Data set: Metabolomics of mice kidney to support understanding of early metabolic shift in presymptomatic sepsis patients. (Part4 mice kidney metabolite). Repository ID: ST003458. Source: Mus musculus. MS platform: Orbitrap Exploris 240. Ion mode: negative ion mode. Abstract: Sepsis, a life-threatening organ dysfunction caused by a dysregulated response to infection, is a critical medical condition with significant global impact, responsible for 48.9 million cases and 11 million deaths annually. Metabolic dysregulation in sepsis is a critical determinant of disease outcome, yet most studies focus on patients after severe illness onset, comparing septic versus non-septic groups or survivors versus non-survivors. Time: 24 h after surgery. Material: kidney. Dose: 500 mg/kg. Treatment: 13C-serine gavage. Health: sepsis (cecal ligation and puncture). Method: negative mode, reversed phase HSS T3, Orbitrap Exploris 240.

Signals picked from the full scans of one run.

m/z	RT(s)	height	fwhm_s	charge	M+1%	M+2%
223.902	517	9.9e4	9	-	-	-
229.874	517	8.9e4	57	-	-	-
192.993	517	3.1e5	57	-	-	-
163.847	517	1.3e5	40	-	-	-
161.850	517	1.1e5	43	-	-	-
167.928	518	5.9e5	57	-	-	-
227.894	518	5.5e5	57	-	-	-
207.837	518	2.7e5	49	-	-	-
248.904	518	2.4e5	56	-	-	-
159.897	518	1.2e5	50	-	-	-
219.951	518	9.4e4	32	-	-	-
209.834	518	9.4e4	39	-	-	-
158.908	519	1.7e5	55	-	-	-
608.809	519	1.1e5	70	-	-	-
223.901	519	8.9e4	7	-	-	-
240.872	519	1.3e5	41	-	-	-
186.904	521	1.9e5	53	-	-	-
163.897	521	1.5e5	57	-	-	-
200.859	521	1.3e5	3	-	-	-
230.843	521	1.1e5	40	-	-	-
121.905	521	9.5e4	57	-	-	-
183.856	521	9.1e4	16	-	-	-
293.885	521	8.9e4	42	-	-	-
279.905	521	1.9e5	43	-	-	-
443.831	521	1.2e5	70	-	-	-
212.911	521	1.2e5	13	-	-	-
371.901	521	9.3e4	71	-	-	-
313.239	522	2.4e5	3	1	22	-
178.978	522	1.4e5	61	-	-	-
223.902	522	9.9e4	6	-	-	-
349.836	523	1.3e5	61	-	-	-
328.827	523	9.6e4	57	-	-	-
123.902	524	1.9e5	57	-	-	-
197.890	524	1.2e5	62	-	-	-
129.976	524	1.0e5	82	-	-	-
482.790	524	1.0e5	76	-	-	-
420.841	525	1.3e5	57	-	-	-
114.918	525	9.4e4	45	-	-	-
337.861	525	9.2e4	70	-	-	-
238.875	525	2.9e5	54	-	-	-
133.907	526	1.3e5	46	-	-	-
388.155	527	1.2e5	3	-	-	-
559.176	527	2.3e5	5	1	54	-
569.206	527	1.8e5	3	-	-	-
761.198	527	1.4e5	5	-	-	-
102.949	528	4.1e5	371	-	-	-
538.166	528	3.1e5	5	-	-	-
693.210	528	2.6e5	5	1	34	35
615.268	528	2.2e5	6	1	31	-
609.251	528	2.0e5	5	1	45	-
624.215	528	1.9e5	5	-	-	-
435.082	528	1.8e5	3	-	-	-
527.275	528	1.8e5	5	1	33	-
549.201	528	9.8e4	5	-	-	-
677.238	528	8.9e4	5	-	-	-
555.239	528	8.7e4	4	-	-	-
657.161	529	4.1e5	5	1	35	28
132.868	529	4.0e5	9	-	-	-
541.263	529	3.7e5	5	1	35	-
579.218	529	3.2e5	5	1	31	-
134.865	529	3.0e5	5	-	-	-
421.227	529	2.9e5	4	1	23	-
496.284	529	2.9e5	3	-	-	-
523.289	529	2.5e5	3	-	-	-
118.993	529	1.9e5	9	-	-	-
530.205	529	1.9e5	4	-	-	-
553.211	529	1.6e5	5	-	-	-
265.148	529	1.6e5	5	-	-	-
113.989	529	1.3e5	7	-	-	-
572.147	529	1.3e5	4	-	-	-
131.944	529	1.1e5	3	-	-	-
136.863	529	1.1e5	5	-	-	-
203.074	529	1.1e5	3	-	-	-
687.194	529	1.0e5	3	-	-	-
755.180	529	1.0e5	4	-	-	-
715.200	529	9.6e4	5	-	-	-
569.306	529	9.3e4	4	-	-	-
98.907	529	9.3e4	5	-	-	-
625.223	529	5.7e5	5	1	33	32
552.234	529	5.6e5	4	1	45	24
923.543	529	5.5e5	3	1	72	36
912.506	529	5.1e5	3	1	88	61
543.257	529	4.8e5	3	1	31	-
410.299	529	4.0e5	4	-	-	-
559.236	529	3.8e5	5	1	27	36
456.304	529	3.6e5	3	-	-	-
913.587	529	3.5e5	3	1	47	-
537.176	529	3.2e5	5	-	-	-
737.497	529	2.7e5	3	-	-	-
598.239	529	2.4e5	3	-	-	-
822.611	529	2.2e5	3	-	-	-
91.626	529	2.1e5	3	-	-	-
501.202	529	2.0e5	3	-	-	-
565.239	529	1.9e5	5	1	44	-
539.173	529	1.8e5	4	-	-	-
110.976	529	1.8e5	3	-	-	-
403.953	529	1.8e5	7	-	-	-
203.087	529	1.8e5	4	-	-	-
469.264	529	1.7e5	5	-	-	-
188.942	529	1.5e5	7	-	-	-
725.148	529	1.4e5	5	3	145	-
620.222	529	1.4e5	5	-	-	-
229.937	529	1.3e5	5	-	-	-
509.236	529	1.1e5	3	-	-	-
390.907	529	1.0e5	15	-	-	-
185.947	529	9.5e4	7	-	-	-
376.891	529	8.8e4	9	-	-	-
536.171	530	5.4e5	5	-	-	-
494.228	530	2.1e5	4	1	36	-
455.188	530	1.5e5	4	-	-	-
647.205	530	1.3e5	5	-	-	-
703.166	530	1.1e5	5	-	-	-
945.523	530	8.9e4	3	-	-	-
495.267	530	8.9e4	4	-	-	-
548.195	531	2.5e5	4	-	-	-
445.149	531	1.4e5	3	-	-	-
255.929	531	1.1e5	13	-	-	-
692.203	531	1.0e5	5	-	-	-
393.249	531	1.0e5	3	-	-	-
683.256	531	9.8e4	5	-	-	-
299.919	531	5.9e5	12	1	13	-
394.152	531	1.4e5	3	-	-	-
377.162	531	1.3e5	3	-	-	-
446.161	531	1.1e5	3	-	-	-
436.132	532	1.3e5	3	-	-	-
119.908	537	3.2e5	60	-	-	-
544.997	537	2.1e5	3	1	45	24
530.025	537	1.3e5	3	1	40	-
600.007	537	1.1e5	3	-	-	-
379.156	537	3.1e5	6	1	20	-
396.146	537	1.0e5	6	-	-	-
447.144	539	1.2e5	7	-	-	-
133.907	539	1.3e5	21	-	-	-
230.843	541	1.1e5	22	-	-	-
149.887	541	1.3e5	79	-	-	-
248.887	541	1.1e5	95	-	-	-
163.929	542	1.2e5	164	-	-	-
223.901	542	9.4e4	11	-	-	-
408.101	544	1.9e5	3	-	-	-
418.130	544	1.1e5	4	-	-	-
398.072	544	9.8e4	4	-	-	-
393.249	545	4.4e5	5	1	21	-
459.139	545	2.2e5	5	1	27	-
482.138	545	1.1e5	5	-	-	-
472.109	546	5.2e5	4	1	20	65
495.115	546	2.7e5	4	1	23	32
514.148	546	1.3e5	5	-	-	-
532.220	548	1.4e5	3	-	-	-
542.249	548	1.3e5	4	1	46	-
223.902	548	9.0e4	11	-	-	-
443.332	549	3.1e5	4	1	30	-
159.916	549	1.3e5	29	-	-	-
506.205	550	1.2e5	4	-	-	-
489.214	550	1.9e5	4	1	20	-
557.201	550	1.3e5	4	-	-	-
133.907	553	1.1e5	5	-	-	-
510.133	556	9.0e4	5	-	-	-
398.072	556	4.2e5	4	1	19	68
408.101	556	3.3e5	4	1	19	29
418.130	556	1.3e5	4	-	-	-
373.204	556	1.3e5	3	-	-	-
421.079	556	1.1e5	3	-	-	-
430.130	556	1.1e5	2	-	-	-
520.161	556	9.0e4	4	-	-	-
709.990	557	1.2e5	3	1	30	-
485.279	561	4.5e5	4	1	26	-
529.305	565	2.9e5	4	1	32	-
544.268	565	1.1e5	4	1	47	-
492.195	565	4.5e5	10	1	24	27
115.921	565	2.4e5	86	-	-	-
219.951	565	1.1e5	24	-	-	-
102.932	565	8.8e4	4	-	-	-
482.166	566	4.8e5	9	1	28	60
393.172	566	3.2e5	6	1	24	-
505.172	566	1.8e5	11	1	27	-
461.159	566	1.2e5	7	-	-	-
539.102	566	9.3e4	4	-	-	-
471.115	566	9.2e4	8	-	-	-
564.197	566	9.0e4	11	1	26	-
518.143	566	8.7e4	7	-	-	-
502.224	567	2.2e5	9	1	33	-
515.202	567	9.5e4	12	1	40	-
410.162	567	8.9e4	7	-	-	-
133.907	567	1.3e5	11	-	-	-
794.084	567	1.1e5	10	1	39	-
573.332	569	2.2e5	4	1	31	-
223.902	569	9.3e4	20	-	-	-
617.358	572	1.1e5	4	1	36	-
223.901	576	9.0e4	7	-	-	-
223.901	579	9.8e4	5	-	-	-
223.901	584	8.7e4	5	-	-	-
223.901	594	1.1e5	17	-	-	-
337.206	596	5.4e5	5	1	20	-
612.331	598	3.3e5	4	1	35	-
219.951	598	1.2e5	18	-	-	-
606.039	600	4.9e5	4	1	51	33
596.010	600	2.5e5	4	1	41	68
407.187	600	1.6e5	5	1	19	-
588.331	602	2.9e5	4	1	32	-
564.331	602	3.3e5	4	1	33	-
